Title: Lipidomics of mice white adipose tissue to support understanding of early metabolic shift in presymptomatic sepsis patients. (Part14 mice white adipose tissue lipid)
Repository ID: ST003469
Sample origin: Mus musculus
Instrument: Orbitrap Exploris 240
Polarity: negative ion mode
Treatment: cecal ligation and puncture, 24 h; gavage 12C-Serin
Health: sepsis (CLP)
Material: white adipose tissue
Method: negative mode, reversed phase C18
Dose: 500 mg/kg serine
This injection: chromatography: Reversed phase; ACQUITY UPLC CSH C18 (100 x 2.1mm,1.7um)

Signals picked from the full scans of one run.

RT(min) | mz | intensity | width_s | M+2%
3.77 | 710.170 | 6.5e5 | 4 | -
3.77 | 709.170 | 6.5e5 | 4 | -
3.77 | 299.044 | 5.7e5 | 4 | -
3.77 | 317.072 | 5.1e5 | 3 | -
3.77 | 507.121 | 4.6e5 | 5 | -
3.77 | 815.030 | 4.3e5 | 9 | -
3.77 | 867.128 | 4.2e5 | 8 | 63
3.77 | 431.104 | 3.8e5 | 4 | -
3.77 | 521.081 | 3.5e5 | 5 | -
3.77 | 433.103 | 3.4e5 | 5 | -
3.77 | 731.067 | 3.2e5 | 3 | -
3.77 | 773.143 | 2.9e5 | 6 | -
3.77 | 850.006 | 2.8e5 | 10 | -
3.77 | 857.056 | 2.5e5 | 6 | -
3.77 | 579.070 | 2.3e5 | 6 | -
3.77 | 775.139 | 2.3e5 | 6 | -
3.77 | 844.148 | 2.2e5 | 8 | -
3.77 | 774.185 | 2.2e5 | 3 | -
3.77 | 855.050 | 2.1e5 | 7 | -
3.77 | 655.159 | 2.1e5 | 10 | -
3.77 | 771.147 | 2.1e5 | 6 | -
3.77 | 1481.250 | 2.0e5 | 5 | -
3.77 | 326.188 | 1.8e5 | 7 | -
3.78 | 812.101 | 7.7e5 | 4 | 89
3.78 | 203.074 | 6.7e5 | 5 | -
3.78 | 896.082 | 6.6e5 | 4 | -
3.78 | 1419.269 | 4.5e5 | 3 | -
3.78 | 832.044 | 3.6e5 | 10 | -
3.78 | 201.071 | 3.5e5 | 5 | -
3.78 | 817.071 | 3.3e5 | 8 | -
3.78 | 888.051 | 3.1e5 | 5 | -
3.78 | 964.071 | 2.8e5 | 4 | -
3.78 | 797.165 | 2.7e5 | 5 | -
3.78 | 391.092 | 2.5e5 | 5 | -
3.78 | 841.070 | 2.5e5 | 8 | -
3.78 | 378.918 | 2.5e5 | 6 | -
3.78 | 826.100 | 2.4e5 | 6 | -
3.78 | 1418.264 | 2.3e5 | 3 | -
3.78 | 576.863 | 1.9e5 | 7 | -
3.78 | 421.227 | 1.8e5 | 6 | -
3.79 | 357.013 | 7.9e5 | 4 | -
3.79 | 806.043 | 4.2e5 | 9 | -
3.79 | 878.077 | 4.0e5 | 8 | -
3.79 | 774.069 | 3.2e5 | 6 | -
3.79 | 841.172 | 2.5e5 | 6 | -
3.79 | 320.886 | 2.2e5 | 6 | -
3.79 | 880.077 | 2.2e5 | 6 | -
3.79 | 851.123 | 2.0e5 | 5 | -
3.80 | 669.120 | 8.7e5 | 3 | 46
3.80 | 814.031 | 8.0e5 | 10 | -
3.80 | 868.049 | 6.4e5 | 8 | 85
3.80 | 445.084 | 4.3e5 | 6 | -
3.80 | 816.072 | 3.9e5 | 8 | -
3.80 | 843.150 | 3.3e5 | 8 | -
3.80 | 825.062 | 1.9e5 | 2 | -
3.80 | 805.137 | 1.9e5 | 3 | -
3.81 | 645.130 | 4.9e5 | 5 | -
3.81 | 647.128 | 3.6e5 | 6 | -
3.81 | 443.247 | 3.3e5 | 4 | -
3.81 | 1347.244 | 3.1e5 | 4 | 74
3.81 | 1346.243 | 1.9e5 | 3 | -
3.83 | 754.076 | 7.6e5 | 5 | 47
3.83 | 844.013 | 7.5e5 | 11 | -
3.83 | 848.009 | 6.6e5 | 10 | -
3.83 | 715.125 | 1.5e5 | 3 | -
3.83 | 852.047 | 1.3e5 | 7 | -
3.84 | 725.120 | 1.0e6 | 4 | 47
3.84 | 734.018 | 6.7e5 | 5 | 109
3.84 | 831.044 | 5.2e5 | 10 | -
3.84 | 738.014 | 3.5e5 | 3 | 20
3.84 | 854.045 | 1.3e5 | 7 | -
3.85 | 578.141 | 2.8e5 | 6 | 48
3.85 | 568.112 | 2.7e5 | 5 | 69
3.85 | 559.216 | 1.6e5 | 6 | -
3.88 | 493.242 | 2.0e5 | 55 | -
3.90 | 755.115 | 1.0e6 | 4 | 49
3.90 | 721.128 | 2.8e5 | 3 | 79
3.90 | 748.145 | 1.5e5 | 5 | -
3.90 | 749.147 | 1.4e5 | 4 | 31
3.92 | 804.014 | 2.0e5 | 9 | 71
3.92 | 793.985 | 1.8e5 | 6 | 88
3.95 | 256.955 | 3.2e5 | 55 | -
3.95 | 341.049 | 2.4e5 | 14 | -
3.95 | 502.137 | 1.7e5 | 39 | -
3.95 | 721.147 | 1.2e5 | 4 | -
3.96 | 210.950 | 3.9e5 | 57 | -
3.97 | 215.868 | 4.2e5 | 36 | -
3.97 | 221.025 | 2.5e5 | 55 | -
3.97 | 261.892 | 2.1e5 | 11 | -
3.97 | 209.834 | 1.8e5 | 13 | -
3.97 | 512.166 | 1.2e5 | 15 | -
3.98 | 715.126 | 8.8e5 | 5 | 53
3.98 | 831.095 | 3.8e5 | 5 | 48
3.98 | 839.990 | 3.6e5 | 4 | 101
3.98 | 850.017 | 2.8e5 | 4 | 81
3.98 | 217.866 | 2.6e5 | 36 | -
3.98 | 783.113 | 1.9e5 | 5 | 47
3.98 | 299.002 | 1.8e5 | 55 | -
3.98 | 831.959 | 1.4e5 | 4 | 52
3.98 | 303.939 | 1.3e5 | 11 | -
4.01 | 580.181 | 6.7e5 | 5 | 64
4.01 | 570.153 | 6.3e5 | 4 | 97
4.01 | 574.147 | 1.8e5 | 4 | -
4.02 | 590.210 | 2.3e5 | 4 | 26
4.03 | 875.143 | 1.1e5 | 4 | -
4.04 | 672.100 | 7.1e5 | 3 | -
4.04 | 203.074 | 1.2e5 | 10 | -
4.06 | 671.099 | 1.0e6 | 3 | -
4.06 | 673.098 | 5.3e5 | 3 | 22
4.06 | 519.103 | 4.6e5 | 5 | 25
4.06 | 668.141 | 4.2e5 | 4 | 29
4.06 | 468.186 | 2.7e5 | 4 | -
4.06 | 743.139 | 2.6e5 | 4 | -
4.06 | 744.137 | 2.2e5 | 5 | -
4.06 | 745.138 | 2.0e5 | 6 | 38
4.06 | 787.067 | 2.0e5 | 7 | -
4.06 | 447.064 | 2.0e5 | 4 | 27
4.06 | 283.264 | 1.3e5 | 5 | -
4.06 | 507.120 | 1.3e5 | 9 | -
4.06 | 373.045 | 1.2e5 | 5 | -
4.06 | 203.082 | 1.2e5 | 5 | -
4.06 | 442.110 | 1.2e5 | 5 | -
4.07 | 721.126 | 1.1e6 | 6 | 75
4.07 | 505.051 | 8.0e5 | 4 | 40
4.07 | 685.151 | 7.0e5 | 5 | 46
4.07 | 454.134 | 6.7e5 | 4 | 59
4.07 | 667.141 | 5.5e5 | 5 | -
4.07 | 249.978 | 4.2e5 | 32 | -
4.07 | 412.192 | 3.7e5 | 5 | -
4.07 | 821.116 | 3.7e5 | 4 | -
4.07 | 823.114 | 3.4e5 | 4 | 13
4.07 | 219.892 | 3.2e5 | 7 | -
4.07 | 849.110 | 3.2e5 | 3 | 77
4.07 | 221.889 | 3.2e5 | 7 | -
4.07 | 822.117 | 3.2e5 | 4 | -
4.07 | 383.189 | 3.0e5 | 4 | -
4.07 | 504.116 | 2.7e5 | 4 | 54
4.07 | 203.087 | 2.5e5 | 11 | -
4.07 | 402.163 | 2.5e5 | 4 | -
4.07 | 229.921 | 2.4e5 | 37 | -
4.07 | 421.226 | 2.2e5 | 5 | -
4.07 | 384.196 | 1.7e5 | 4 | -
4.07 | 231.917 | 1.7e5 | 35 | -
4.07 | 495.221 | 1.6e5 | 5 | -
4.07 | 464.163 | 1.6e5 | 4 | -
4.07 | 445.238 | 1.5e5 | 4 | -
4.07 | 470.183 | 1.3e5 | 4 | -
4.07 | 474.192 | 1.3e5 | 4 | -
4.07 | 239.903 | 1.3e5 | 13 | -
4.07 | 456.862 | 1.2e5 | 13 | -
4.07 | 650.458 | 1.2e5 | 3 | -
4.08 | 748.146 | 6.4e5 | 5 | 51
4.08 | 448.099 | 5.6e5 | 5 | 11
4.08 | 239.949 | 2.1e5 | 35 | -
4.08 | 445.085 | 1.8e5 | 9 | -
4.08 | 365.884 | 1.4e5 | 57 | -
4.08 | 711.148 | 1.3e5 | 5 | -
4.08 | 265.148 | 1.1e5 | 10 | -
4.09 | 655.159 | 1.0e6 | 7 | 40
4.09 | 784.069 | 7.7e5 | 7 | 56
4.09 | 788.065 | 1.3e5 | 6 | -
4.10 | 774.039 | 6.0e5 | 7 | 75
4.10 | 731.153 | 3.9e5 | 3 | 54
4.10 | 755.114 | 3.2e5 | 7 | 44
4.10 | 645.130 | 1.5e5 | 9 | 71
4.11 | 922.077 | 1.8e5 | 7 | -
4.12 | 924.075 | 1.9e5 | 5 | 44
4.12 | 923.078 | 1.8e5 | 4 | -
4.12 | 947.182 | 1.3e5 | 5 | 73
4.13 | 510.197 | 6.0e5 | 4 | 65
4.13 | 431.032 | 4.4e5 | 4 | 22
4.13 | 470.121 | 3.3e5 | 5 | 104
4.13 | 593.122 | 2.3e5 | 4 | -
4.14 | 812.032 | 7.0e5 | 5 | 26
4.14 | 297.047 | 6.8e5 | 5 | -
4.14 | 546.174 | 6.0e5 | 4 | 93
4.14 | 521.082 | 3.1e5 | 4 | 34
4.14 | 719.149 | 3.0e5 | 4 | 88
4.14 | 461.116 | 2.1e5 | 8 | 25
4.14 | 550.168 | 1.9e5 | 5 | -
4.14 | 803.144 | 1.9e5 | 5 | -
4.14 | 224.027 | 1.7e5 | 4 | -
4.14 | 816.075 | 1.6e5 | 5 | -
4.14 | 371.066 | 1.5e5 | 5 | -
4.14 | 298.047 | 1.4e5 | 4 | -
4.14 | 225.025 | 1.3e5 | 6 | -
4.14 | 1083.350 | 1.1e5 | 3 | -
4.15 | 723.148 | 1.7e5 | 3 | -
4.16 | 745.117 | 4.1e5 | 4 | 62
4.16 | 859.111 | 2.1e5 | 4 | 44
4.16 | 655.068 | 1.4e5 | 4 | 43
4.16 | 667.194 | 1.3e5 | 4 | -
4.16 | 669.119 | 1.2e5 | 5 | -
4.17 | 768.109 | 7.6e5 | 5 | 41
4.17 | 762.073 | 4.5e5 | 5 | -
4.17 | 711.161 | 2.9e5 | 4 | 49
4.17 | 772.134 | 2.7e5 | 5 | 60
4.17 | 844.036 | 2.0e5 | 3 | -
4.17 | 834.004 | 1.8e5 | 4 | 97
4.17 | 781.092 | 1.3e5 | 4 | 76
4.17 | 753.208 | 1.1e5 | 5 | -
4.19 | 740.020 | 1.1e6 | 5 | 52
4.19 | 1290.264 | 2.7e5 | 4 | 106
4.19 | 756.082 | 2.0e5 | 5 | -
4.19 | 798.034 | 1.5e5 | 5 | 91
4.19 | 782.162 | 1.3e5 | 3 | -
4.19 | 1300.291 | 1.2e5 | 3 | 90
4.20 | 738.023 | 8.6e5 | 4 | -
4.20 | 744.048 | 4.1e5 | 10 | 99
4.20 | 771.058 | 1.7e5 | 5 | 72
4.21 | 734.018 | 3.1e5 | 7 | 96
4.21 | 803.104 | 3.1e5 | 4 | 73
4.27 | 654.302 | 6.8e5 | 5 | 6
4.27 | 768.294 | 2.1e5 | 5 | -
4.29 | 799.141 | 1.0e6 | 5 | 46
4.29 | 818.066 | 1.0e6 | 5 | 78
4.29 | 808.037 | 1.0e6 | 5 | -
4.29 | 828.095 | 3.7e5 | 4 | 48
4.29 | 297.047 | 1.9e5 | 5 | 18
4.29 | 846.010 | 1.6e5 | 4 | 63
4.33 | 834.005 | 4.0e5 | 4 | 92
4.33 | 844.036 | 2.1e5 | 3 | -
4.33 | 815.081 | 2.0e5 | 5 | 71
4.33 | 229.874 | 1.5e5 | 57 | -
4.37 | 789.144 | 4.1e5 | 8 | -
4.37 | 928.038 | 4.1e5 | 7 | -
4.37 | 939.092 | 2.6e5 | 7 | -
4.37 | 935.066 | 2.2e5 | 7 | -
4.37 | 909.110 | 2.1e5 | 7 | -
4.37 | 313.968 | 1.1e5 | 21 | -
4.38 | 791.144 | 2.3e5 | 8 | 24
4.38 | 731.065 | 1.8e5 | 6 | 54
4.38 | 871.008 | 1.6e5 | 7 | -
4.38 | 850.112 | 1.6e5 | 4 | 32
4.38 | 779.115 | 1.4e5 | 6 | -
4.38 | 781.114 | 1.3e5 | 5 | -
4.39 | 930.060 | 2.7e5 | 7 | -
4.39 | 975.969 | 1.9e5 | 5 | 41
4.39 | 849.111 | 1.8e5 | 4 | -
4.39 | 948.118 | 1.3e5 | 5 | 60
4.39 | 973.968 | 1.2e5 | 5 | -
4.41 | 903.980 | 9.0e5 | 7 | -
4.41 | 940.089 | 3.3e5 | 6 | 36
4.41 | 934.066 | 2.7e5 | 7 | -
4.41 | 912.015 | 1.7e5 | 8 | -
4.41 | 929.057 | 1.7e5 | 8 | -
4.41 | 461.116 | 1.7e5 | 7 | -
4.41 | 936.064 | 1.7e5 | 7 | -
4.41 | 928.982 | 1.2e5 | 6 | -
4.41 | 780.116 | 1.1e5 | 7 | -
4.42 | 803.104 | 9.0e5 | 6 | 63
4.42 | 938.090 | 3.7e5 | 7 | -
4.42 | 879.115 | 1.8e5 | 4 | -
4.42 | 939.013 | 1.3e5 | 7 | -
4.43 | 869.009 | 1.7e5 | 7 | -
4.44 | 875.143 | 7.0e5 | 10 | 69
4.44 | 799.142 | 6.0e5 | 8 | -
4.44 | 801.140 | 3.8e5 | 10 | -
4.44 | 790.144 | 2.8e5 | 8 | -
4.44 | 653.088 | 1.5e5 | 5 | -
4.44 | 965.991 | 1.3e5 | 9 | -
4.45 | 818.066 | 9.5e5 | 9 | -
4.45 | 797.126 | 5.6e5 | 8 | -
4.45 | 203.087 | 4.7e5 | 9 | -
4.45 | 888.011 | 4.4e5 | 10 | 59
4.45 | 812.033 | 4.0e5 | 7 | 25
4.45 | 828.095 | 3.8e5 | 8 | 66
4.45 | 886.013 | 3.7e5 | 10 | -
4.45 | 824.146 | 3.5e5 | 5 | 65
4.45 | 297.047 | 2.8e5 | 4 | -
4.45 | 822.063 | 2.5e5 | 10 | -
4.45 | 717.105 | 2.1e5 | 5 | 55
4.45 | 203.074 | 2.0e5 | 9 | -
4.46 | 722.049 | 2.6e5 | 4 | 56
4.46 | 737.011 | 1.4e5 | 5 | -
4.46 | 866.052 | 1.4e5 | 7 | -
4.46 | 739.012 | 1.2e5 | 5 | -
4.47 | 780.045 | 7.6e5 | 5 | 45
4.47 | 639.127 | 6.9e5 | 5 | 45
4.47 | 593.122 | 6.5e5 | 4 | 31
4.47 | 1188.252 | 4.6e5 | 3 | 51
4.47 | 761.997 | 4.2e5 | 5 | -
4.47 | 772.026 | 3.7e5 | 5 | -
4.47 | 1097.201 | 3.5e5 | 3 | 108
4.47 | 1187.251 | 3.3e5 | 3 | -
4.47 | 746.026 | 2.2e5 | 5 | 73
4.47 | 776.972 | 2.0e5 | 5 | -
4.47 | 751.968 | 1.9e5 | 5 | -
4.47 | 801.046 | 1.6e5 | 5 | 58
4.47 | 1332.172 | 1.6e5 | 3 | -
4.47 | 502.859 | 1.3e5 | 22 | -
4.47 | 846.011 | 1.2e5 | 8 | -
4.48 | 824.003 | 7.2e5 | 5 | 78
4.48 | 815.972 | 5.7e5 | 5 | 33
4.48 | 813.975 | 4.7e5 | 5 | -
4.48 | 798.100 | 4.7e5 | 5 | -
4.48 | 953.122 | 3.7e5 | 4 | 69
4.48 | 769.148 | 3.4e5 | 5 | 41
4.48 | 779.047 | 3.3e5 | 4 | -
4.48 | 778.050 | 3.1e5 | 5 | -
4.48 | 786.998 | 2.7e5 | 5 | 80
4.48 | 683.135 | 2.6e5 | 5 | 45
4.48 | 718.994 | 2.6e5 | 5 | 84
4.48 | 834.033 | 2.4e5 | 5 | 49
4.48 | 729.024 | 2.2e5 | 5 | 76
4.48 | 778.966 | 2.0e5 | 5 | -
4.48 | 1323.145 | 1.7e5 | 3 | 98
4.48 | 521.082 | 1.6e5 | 4 | -
4.48 | 868.049 | 1.5e5 | 4 | -
4.48 | 1322.144 | 1.2e5 | 4 | -
4.49 | 695.130 | 5.4e5 | 5 | 45
4.50 | 704.026 | 4.7e5 | 6 | 96
4.50 | 714.054 | 4.0e5 | 5 | 62
4.50 | 724.085 | 1.2e5 | 4 | -
4.51 | 708.021 | 1.7e5 | 7 | -
4.51 | 695.994 | 1.3e5 | 5 | -
4.53 | 768.294 | 4.0e5 | 5 | -
4.53 | 717.297 | 1.6e5 | 5 | -
4.54 | 352.853 | 2.6e5 | 3 | -
4.54 | 564.344 | 2.1e5 | 5 | -
4.54 | 225.897 | 2.1e5 | 55 | -
4.58 | 207.837 | 5.5e5 | 39 | -
4.59 | 219.845 | 6.4e5 | 55 | -
4.59 | 519.103 | 1.3e5 | 9 | -
4.60 | 789.144 | 2.0e5 | 5 | 49
4.60 | 734.018 | 1.6e5 | 9 | -
4.62 | 209.834 | 1.9e5 | 15 | -
4.62 | 736.017 | 1.3e5 | 9 | -
4.63 | 205.840 | 5.3e5 | 39 | -
4.63 | 255.822 | 1.5e5 | 15 | -
4.65 | 744.047 | 2.4e5 | 8 | 70
4.65 | 725.121 | 1.5e5 | 9 | 36
4.66 | 848.058 | 4.5e5 | 7 | 87
4.66 | 829.134 | 2.2e5 | 7 | 55
4.66 | 669.120 | 1.3e5 | 11 | -
4.67 | 858.087 | 3.8e5 | 7 | 63
4.68 | 221.842 | 4.1e5 | 16 | -
4.68 | 303.939 | 1.7e5 | 15 | -
4.69 | 257.819 | 1.5e5 | 16 | -
4.69 | 263.889 | 1.3e5 | 16 | -
4.72 | 704.026 | 3.6e5 | 3 | 92
4.73 | 695.130 | 3.1e5 | 3 | 35
4.73 | 714.054 | 2.2e5 | 3 | 72
4.75 | 890.093 | 2.6e5 | 4 | -
4.75 | 899.081 | 2.0e5 | 2 | -
4.76 | 945.066 | 3.6e5 | 10 | -
4.77 | 922.027 | 7.5e5 | 13 | -
4.77 | 942.067 | 6.8e5 | 4 | -
4.77 | 952.096 | 3.6e5 | 9 | -
4.77 | 906.062 | 3.1e5 | 3 | -
4.78 | 203.074 | 8.6e5 | 5 | -
4.78 | 915.192 | 5.4e5 | 5 | -
4.78 | 201.071 | 4.0e5 | 6 | -
4.78 | 731.067 | 3.9e5 | 3 | -
4.78 | 971.099 | 2.9e5 | 6 | -
4.78 | 847.160 | 2.8e5 | 9 | -
4.79 | 828.196 | 7.5e5 | 5 | -
4.79 | 838.175 | 3.8e5 | 5 | -
4.79 | 880.061 | 3.7e5 | 12 | -
4.79 | 581.141 | 3.5e5 | 5 | -
4.79 | 886.114 | 3.5e5 | 7 | -
4.79 | 507.121 | 3.5e5 | 5 | -
4.79 | 299.044 | 3.3e5 | 6 | -
4.79 | 960.071 | 2.8e5 | 7 | -
4.79 | 248.900 | 1.9e5 | 6 | -
4.80 | 919.032 | 5.9e5 | 11 | -
4.80 | 871.183 | 5.7e5 | 6 | -
4.80 | 857.116 | 5.5e5 | 5 | 83
4.80 | 298.047 | 4.6e5 | 4 | -
4.80 | 784.188 | 4.0e5 | 4 | -
4.80 | 837.175 | 3.9e5 | 6 | -
4.80 | 923.142 | 2.7e5 | 7 | -
4.80 | 200.802 | 2.6e5 | 3 | -
4.81 | 905.062 | 5.8e5 | 10 | -
4.81 | 783.188 | 4.3e5 | 5 | -
4.81 | 839.173 | 4.2e5 | 5 | -
4.81 | 227.495 | 2.9e5 | 6 | -
4.81 | 847.205 | 2.9e5 | 4 | -
4.81 | 925.140 | 2.4e5 | 6 | -
4.82 | 848.087 | 4.0e5 | 5 | -
4.82 | 970.101 | 3.8e5 | 6 | -
4.82 | 847.086 | 3.8e5 | 6 | -
4.82 | 916.192 | 3.4e5 | 7 | -
4.82 | 917.170 | 2.5e5 | 6 | -
4.83 | 943.068 | 4.0e5 | 9 | -
4.83 | 579.069 | 2.7e5 | 2 | -
4.84 | 944.066 | 5.2e5 | 10 | -
4.84 | 907.060 | 4.6e5 | 12 | -
4.84 | 891.093 | 3.1e5 | 4 | -
4.84 | 729.177 | 2.6e5 | 10 | -
4.85 | 484.305 | 4.7e5 | 5 | -
4.85 | 900.120 | 2.2e5 | 2 | -
4.86 | 923.027 | 3.7e5 | 12 | -
4.86 | 890.093 | 3.3e5 | 4 | -
4.86 | 918.168 | 1.4e5 | 5 | -
4.86 | 893.149 | 1.3e5 | 5 | 80
4.86 | 916.091 | 1.1e5 | 3 | -
4.88 | 920.030 | 9.9e5 | 12 | -
4.88 | 918.032 | 6.4e5 | 11 | -
4.88 | 768.295 | 2.3e5 | 3 | -
